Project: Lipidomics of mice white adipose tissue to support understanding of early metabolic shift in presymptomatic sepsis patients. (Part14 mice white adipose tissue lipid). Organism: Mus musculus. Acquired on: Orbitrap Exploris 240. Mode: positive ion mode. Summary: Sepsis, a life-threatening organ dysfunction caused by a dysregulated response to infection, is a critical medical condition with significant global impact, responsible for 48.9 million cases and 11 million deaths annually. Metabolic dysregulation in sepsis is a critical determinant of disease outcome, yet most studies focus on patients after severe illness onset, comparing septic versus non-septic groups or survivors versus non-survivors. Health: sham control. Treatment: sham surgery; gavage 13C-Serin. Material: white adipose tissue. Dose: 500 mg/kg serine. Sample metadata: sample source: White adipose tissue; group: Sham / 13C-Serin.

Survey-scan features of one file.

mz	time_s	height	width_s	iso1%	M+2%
359.028	570	4.7e5	10	-	-
784.640	570	3.7e5	9	-	-
804.160	570	3.5e5	9	-	-
703.214	570	3.2e5	70	-	-
202.078	570	2.8e6	12	13	-
741.195	570	1.1e6	8	-	-
299.062	570	6.8e5	10	21	-
820.380	570	5.7e5	7	-	-
947.180	570	5.7e5	11	77	83
300.145	570	4.5e5	120	-	-
910.227	570	4.1e5	9	79	-
874.342	571	2.5e6	9	69	-
982.312	571	2.3e6	11	-	-
985.311	571	1.1e6	11	-	-
801.161	571	1.0e6	10	-	-
819.199	571	4.8e5	7	-	-
878.339	571	4.6e5	7	33	-
762.546	571	4.3e5	7	38	-
820.199	571	4.2e5	8	-	-
930.247	572	1.4e6	10	-	-
819.178	572	8.9e5	8	-	-
203.086	572	7.3e5	9	-	-
803.161	572	6.6e5	10	-	-
900.183	572	6.6e5	10	33	-
783.637	572	6.2e5	12	-	-
821.176	572	4.3e5	9	-	-
851.307	572	3.5e5	8	-	-
752.559	572	3.8e5	10	56	-
983.312	573	2.1e6	11	-	-
1044.203	574	1.2e6	12	96	85
986.310	574	6.0e5	10	-	-
936.305	574	5.1e5	10	76	67
1000.268	574	1.2e6	8	97	83
1100.268	574	4.5e5	11	90	-
1057.331	574	3.6e5	9	-	-
658.540	576	3.2e5	7	-	-
1029.172	576	4.6e5	20	91	56
1102.264	577	4.6e5	11	56	-
726.543	578	1.4e6	14	45	-
576.475	578	1.7e6	9	38	-
